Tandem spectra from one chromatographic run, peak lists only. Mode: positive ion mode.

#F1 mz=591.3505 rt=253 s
278.1882 → 100
278.2254 → 28
251.8115 → 26
569.9656 → 26
279.1952 → 23
206.8641 → 22
136.0753 → 22
394.8414 → 21
496.9218 → 21
218.1008 → 18
279.2331 → 18
423.1485 → 17
115.0559 → 17
278.2160 → 17
440.7692 → 17
233.1424 → 16
280.1973 → 15
94.0634 → 15
471.1329 → 15
521.2171 → 13
574.9218 → 12
390.6614 → 12

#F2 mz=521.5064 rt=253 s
507.4870 → 100
498.4942 → 89
253.1413 → 45
257.0180 → 38
318.9797 → 35
343.2261 → 35
461.0771 → 34
280.9365 → 34
321.0815 → 34
370.7722 → 32
243.9246 → 31
316.9095 → 30
441.2118 → 30
153.9889 → 28
172.0932 → 25
407.1137 → 22
480.2379 → 22
264.9308 → 20
464.1643 → 19
479.9417 → 19
463.7361 → 10
419.9567 → 9

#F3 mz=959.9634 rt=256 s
959.9614 → 100
233.1787 → 36
268.1665 → 36
191.0659 → 31
444.9441 → 26
365.1321 → 24
381.2414 → 23
515.3018 → 23
770.8546 → 23
897.0335 → 23
580.8328 → 22
519.1719 → 22
671.9672 → 22
793.6669 → 21
628.6493 → 20
541.8541 → 19
770.9484 → 19
933.2833 → 15
843.7798 → 12
957.9862 → 12
817.1984 → 11
860.0319 → 10

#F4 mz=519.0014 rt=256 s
507.4931 → 100
331.2196 → 50
453.9546 → 49
512.9398 → 49
510.4935 → 45
321.2095 → 44
516.3809 → 38
403.1961 → 37
498.4959 → 34
359.9879 → 32
428.8927 → 32
511.6890 → 27
337.1103 → 27
265.0116 → 26
221.0405 → 24
508.0216 → 22
246.9173 → 20
510.3677 → 16
511.4597 → 14
506.3651 → 12

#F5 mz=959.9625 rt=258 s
959.9647 → 100
340.3005 → 31
332.1283 → 30
504.2201 → 29
310.1615 → 29
624.7227 → 25
323.2936 → 24
958.0082 → 23
402.2147 → 23
438.2434 → 23
240.0774 → 22
462.9569 → 22
354.1729 → 22
688.6005 → 21
863.1420 → 21
254.0370 → 20
634.7148 → 18
958.2692 → 18
710.1494 → 16
307.1858 → 15
573.9208 → 15
541.9744 → 15

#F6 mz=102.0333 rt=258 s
79.0178 → 100
97.0288 → 67
81.8710 → 65
88.0219 → 49

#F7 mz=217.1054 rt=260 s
217.1026 → 100
174.0993 → 25
181.1010 → 17
127.0381 → 5

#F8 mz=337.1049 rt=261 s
337.1054 → 100
205.1891 → 19
266.9927 → 18
321.3130 → 16
335.2223 → 11
200.1179 → 2

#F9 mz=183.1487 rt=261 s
159.9663 → 100
97.9674 → 88
183.1515 → 64
166.1447 → 54
111.1176 → 52
177.9818 → 51
121.1062 → 50
138.1313 → 48
141.9605 → 48
139.0574 → 41
85.0638 → 40
164.1189 → 39
156.1345 → 36
124.0333 → 34
115.9832 → 33

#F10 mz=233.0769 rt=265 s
233.0788 → 100
215.1806 → 67
133.0658 → 50
178.9964 → 49
189.0599 → 44
192.9585 → 42
211.0568 → 32
210.9557 → 23

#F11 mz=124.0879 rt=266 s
89.0216 → 100
109.0361 → 95
91.0264 → 83
124.0868 → 80
100.0330 → 72
81.0690 → 71
102.0302 → 60
107.0894 → 52
83.0608 → 27

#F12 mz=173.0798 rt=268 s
173.0774 → 100
150.0184 → 28
114.0920 → 26
109.0921 → 20
139.0972 → 20
113.9625 → 17
138.8371 → 17

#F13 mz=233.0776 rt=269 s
233.0770 → 100
153.0872 → 40
161.0618 → 39
159.0648 → 37
215.0114 → 36
217.1446 → 36
217.1094 → 24

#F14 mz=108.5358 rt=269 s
96.0110 → 100
99.0165 → 62
90.9450 → 41

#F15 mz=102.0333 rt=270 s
88.0249 → 100
79.0159 → 44
97.0247 → 33
84.9602 → 29
99.9424 → 11
80.9580 → 10
99.9623 → 6
88.0618 → 4

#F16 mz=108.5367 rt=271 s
87.0091 → 100
96.0071 → 74
89.9731 → 57

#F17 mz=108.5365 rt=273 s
86.9999 → 100
98.0122 → 96
77.9984 → 89

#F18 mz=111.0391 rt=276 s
87.0035 → 100
88.0213 → 89
96.0081 → 85

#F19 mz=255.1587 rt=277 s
195.1418 → 100
255.1617 → 85
196.1349 → 38
239.1289 → 36
237.1327 → 33
228.0618 → 28
253.0718 → 26
97.0639 → 25
216.0564 → 25
143.1021 → 23
169.0116 → 22
196.0387 → 21
111.0820 → 20
116.9981 → 20
137.0926 → 19
139.0949 → 19
167.1508 → 18
164.0782 → 17
175.1422 → 17
214.9912 → 17
193.1602 → 16
237.1542 → 15

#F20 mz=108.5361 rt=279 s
98.5118 → 100
97.5129 → 26
89.5042 → 21
100.0478 → 21

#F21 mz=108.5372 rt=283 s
98.5115 → 100
106.5222 → 42
87.0073 → 34
90.9469 → 26
100.2169 → 21
103.3677 → 15

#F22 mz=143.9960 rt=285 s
88.0228 → 100
97.0286 → 99
111.0379 → 99
121.0099 → 76
102.0361 → 75
122.0224 → 73
84.9594 → 69
88.9484 → 46
144.0000 → 15

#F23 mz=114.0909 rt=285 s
114.0917 → 100
97.9866 → 16

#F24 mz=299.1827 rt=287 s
299.1802 → 100
259.0104 → 16
211.1288 → 14
258.2431 → 14
265.1475 → 14
274.9575 → 13
257.2441 → 12
171.1113 → 12
283.2569 → 10
175.1394 → 7
283.1732 → 7
275.2674 → 5
126.0004 → 5

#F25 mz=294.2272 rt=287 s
171.1455 → 100
133.0933 → 46
164.9246 → 39
172.1387 → 38
234.9275 → 34
127.1119 → 33
115.0751 → 27
172.9862 → 27
277.1937 → 24
256.2185 → 18
237.0101 → 16
158.9621 → 11

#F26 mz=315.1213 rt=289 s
149.0632 → 100
313.1588 → 82
257.0849 → 45
255.0744 → 41
248.0809 → 40
297.0791 → 40
150.0647 → 38
252.1933 → 37
140.0696 → 28

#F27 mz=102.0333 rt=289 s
97.0296 → 100
79.0166 → 86
88.0246 → 66
97.5287 → 58
81.5153 → 28
99.5276 → 24

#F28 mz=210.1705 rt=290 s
100.1008 → 100
149.0596 → 90
137.1301 → 47
163.1094 → 40
133.9632 → 39
166.1498 → 39
195.1144 → 38
105.0318 → 37
167.1430 → 36
125.9402 → 32
163.9509 → 21
193.1600 → 14
153.0897 → 10

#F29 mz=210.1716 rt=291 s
100.0993 → 100
149.0609 → 68
165.1417 → 42
98.0036 → 39
138.1295 → 36
134.9620 → 32
152.0020 → 24
115.8462 → 4

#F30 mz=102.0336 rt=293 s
88.0219 → 100
79.0158 → 49
97.0284 → 44
98.0279 → 39
83.9764 → 16

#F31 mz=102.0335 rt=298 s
88.0239 → 100
97.0290 → 87
80.0253 → 54
100.0280 → 51
79.0165 → 41

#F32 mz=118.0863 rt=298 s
118.0867 → 100

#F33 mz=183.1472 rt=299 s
162.0083 → 100
159.9664 → 95
166.8759 → 87
115.9768 → 86
156.1432 → 83
113.9604 → 81
116.0025 → 71
167.0146 → 70
141.9582 → 68
177.9792 → 64
178.9804 → 53
137.1348 → 16

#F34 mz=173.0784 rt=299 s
173.0822 → 100
136.9742 → 54
158.0762 → 48
148.9781 → 47
97.0639 → 38

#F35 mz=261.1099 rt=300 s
173.0151 → 100
184.0046 → 100
163.1121 → 83
246.9176 → 73
237.9876 → 52

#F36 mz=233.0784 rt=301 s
233.0745 → 100
209.0629 → 39
175.0422 → 36
192.9585 → 28
214.9940 → 26
190.9946 → 22
187.0724 → 20
217.2472 → 7

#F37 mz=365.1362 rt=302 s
365.1361 → 100
180.0350 → 60
226.8264 → 52
331.2195 → 50
219.0441 → 44
288.9664 → 44
339.2195 → 42
327.0612 → 41
292.8147 → 39
294.9890 → 36
229.0053 → 34
234.9213 → 34
340.8728 → 30
347.1076 → 29
322.8969 → 27
275.1025 → 22
330.2831 → 20

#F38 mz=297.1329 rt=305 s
133.0649 → 100
81.0296 → 33
260.8824 → 33
109.0984 → 32
260.9723 → 32
177.1209 → 30
133.8605 → 30
114.0899 → 28
239.0898 → 24
274.8852 → 22
130.0560 → 21
278.1380 → 21
134.0652 → 20
220.0811 → 20
297.1306 → 12

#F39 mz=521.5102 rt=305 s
453.1899 → 100
340.9686 → 55
415.8928 → 49
482.1960 → 48
361.0791 → 46
333.1038 → 43
260.9819 → 38
254.0848 → 37
207.0300 → 34
507.4934 → 34
498.7138 → 34
464.9870 → 33
325.9335 → 29
425.1096 → 29
279.1202 → 27
256.9352 → 26
426.8370 → 26
431.1397 → 24
507.9817 → 19

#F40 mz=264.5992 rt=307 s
133.0642 → 100
202.9853 → 45
224.8727 → 42
112.9905 → 36
124.9939 → 34
110.9772 → 33
263.0800 → 28
222.0052 → 27
247.1768 → 26
116.9831 → 26
183.9748 → 25
199.1040 → 24
253.0876 → 23
209.0313 → 22
239.0394 → 22
247.1518 → 19
83.9655 → 15
172.1662 → 4

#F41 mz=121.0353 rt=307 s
79.0166 → 100
82.0240 → 87
100.0340 → 32

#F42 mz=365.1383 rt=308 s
365.1366 → 100
310.0040 → 67
347.2929 → 55
363.1557 → 46
197.2233 → 46
184.1285 → 42
210.8488 → 40
326.9893 → 39
293.1789 → 38
151.0940 → 37
245.9624 → 37
226.8744 → 32
347.2596 → 29
287.1075 → 24
234.1542 → 12

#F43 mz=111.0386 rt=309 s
87.0065 → 100
97.0277 → 98
111.0390 → 79
79.0165 → 74
99.0086 → 69
100.0279 → 68
74.9751 → 65
88.0224 → 65
94.0248 → 40
100.0478 → 28

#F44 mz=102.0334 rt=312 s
88.0223 → 100
82.0234 → 55
79.0183 → 38
97.0306 → 37
85.0620 → 35
88.0843 → 11

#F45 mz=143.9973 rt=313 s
97.0267 → 100
122.0158 → 86
111.0399 → 61
102.0321 → 59
121.9631 → 49
88.0199 → 45
113.0369 → 42
84.9575 → 42
125.9871 → 41
100.0359 → 36
144.0011 → 33

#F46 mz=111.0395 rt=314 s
99.0154 → 100
88.0253 → 93
79.0183 → 62
96.0052 → 54
87.0036 → 53
97.0306 → 46
86.0052 → 43
98.9196 → 24

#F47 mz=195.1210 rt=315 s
195.1192 → 100
136.0729 → 53
109.0672 → 48
155.9984 → 46
173.1326 → 43
170.9450 → 32
132.9488 → 30
177.0177 → 29
135.9639 → 28
178.9936 → 22

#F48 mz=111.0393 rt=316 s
97.0266 → 100
88.0201 → 98
87.0054 → 66
79.0165 → 59
88.0324 → 45
99.0086 → 43
111.0400 → 41
100.0319 → 36

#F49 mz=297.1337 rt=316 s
133.0665 → 100
133.0978 → 51
297.1337 → 44
239.2433 → 40
279.1592 → 33
198.9384 → 32
81.0725 → 31
239.1204 → 30
197.8967 → 30
136.0775 → 27
233.0724 → 27
230.9075 → 26
249.1433 → 26
134.0674 → 25
295.1973 → 25
263.1540 → 20
239.0804 → 12
149.0216 → 12

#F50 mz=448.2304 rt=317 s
297.1341 → 100
133.0646 → 86
134.0651 → 62
407.9482 → 38
252.9798 → 36
391.2310 → 35
227.1349 → 33
289.1253 → 33
149.0144 → 31
410.0830 → 31
174.8738 → 30
390.8811 → 30
279.1235 → 27
151.0720 → 27
191.0659 → 25
247.0860 → 24
409.1656 → 23
83.8999 → 20
135.0821 → 20
346.8039 → 19
380.9580 → 18
389.0243 → 18

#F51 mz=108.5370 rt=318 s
98.5100 → 100
97.5136 → 62
98.0141 → 39
87.0109 → 35
90.9506 → 30
106.5181 → 29

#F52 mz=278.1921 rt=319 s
105.0684 → 100
90.9782 → 98
213.0018 → 96
218.0448 → 91
233.1313 → 85
156.0903 → 80
240.9036 → 63
245.8844 → 63
163.0078 → 59

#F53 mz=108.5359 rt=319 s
98.5114 → 100
98.0161 → 41
99.5354 → 35
87.0054 → 31

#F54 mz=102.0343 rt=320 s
79.0177 → 100
97.0277 → 38
88.0223 → 21

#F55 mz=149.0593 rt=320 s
107.0543 → 100
90.9753 → 79
119.0649 → 77
132.0084 → 71
87.0444 → 52

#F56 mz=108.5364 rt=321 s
98.5132 → 100
99.5335 → 37
87.0036 → 33
96.0072 → 33
99.5196 → 26
99.1016 → 13

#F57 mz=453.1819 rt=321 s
453.1864 → 100
231.1825 → 24
191.1264 → 20
162.0752 → 20
96.0890 → 19
451.1804 → 18
313.2115 → 18
316.8811 → 16
238.9944 → 16
361.0940 → 13
278.8810 → 12
319.1571 → 12
376.8601 → 12
397.2426 → 11
352.9954 → 11
437.2037 → 11
435.3393 → 10
124.8405 → 9
170.8072 → 9
435.0075 → 8
350.9740 → 8
272.1857 → 5

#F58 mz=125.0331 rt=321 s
101.0305 → 100
101.9137 → 29

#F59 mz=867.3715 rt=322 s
453.1660 → 100
454.1709 → 20
437.1978 → 13
455.1705 → 9
710.4142 → 6
219.9925 → 6
455.2122 → 6
614.2234 → 5
456.1528 → 5
404.8983 → 5
793.8124 → 5
744.1821 → 4
314.1549 → 4
839.3045 → 4
453.0104 → 4
847.1727 → 4
301.1669 → 4
265.1669 → 4
456.8318 → 4
525.7605 → 4
545.0099 → 4
504.7246 → 3

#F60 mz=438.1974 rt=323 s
438.1975 → 100
199.0336 → 9
138.1281 → 8
303.1268 → 8
210.9872 → 7
433.8842 → 7
120.0931 → 7
339.6552 → 7
397.2264 → 7
99.0421 → 7
231.0886 → 6
284.1440 → 6
378.7880 → 6
340.7735 → 6
400.2354 → 6
414.4744 → 6
160.0642 → 5
268.7461 → 5
304.8416 → 5
395.0028 → 4
436.2436 → 4
426.7583 → 4

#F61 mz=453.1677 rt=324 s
453.1622 → 100
265.7919 → 55
310.9810 → 46
127.0200 → 43
413.2813 → 37
395.2083 → 35
342.8832 → 29
280.9494 → 29
410.9407 → 28
269.1406 → 27
362.8372 → 26
317.0436 → 24
341.1259 → 24
324.1088 → 22
420.3840 → 22
339.1168 → 21
451.1715 → 19
235.0888 → 15

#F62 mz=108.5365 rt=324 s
87.0035 → 100
93.9708 → 97
86.0033 → 91
105.0134 → 35
99.9106 → 18

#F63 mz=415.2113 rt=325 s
119.0885 → 100
135.0835 → 63
413.3382 → 55
87.0444 → 53
165.0855 → 45
133.0631 → 39
148.0598 → 39
129.0535 → 38
313.2078 → 34
222.1058 → 32
281.1396 → 32
318.9723 → 31
320.9138 → 30
352.0473 → 23
401.2146 → 21
287.1681 → 5

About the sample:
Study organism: Homo sapiens
MS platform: maXis
Preparation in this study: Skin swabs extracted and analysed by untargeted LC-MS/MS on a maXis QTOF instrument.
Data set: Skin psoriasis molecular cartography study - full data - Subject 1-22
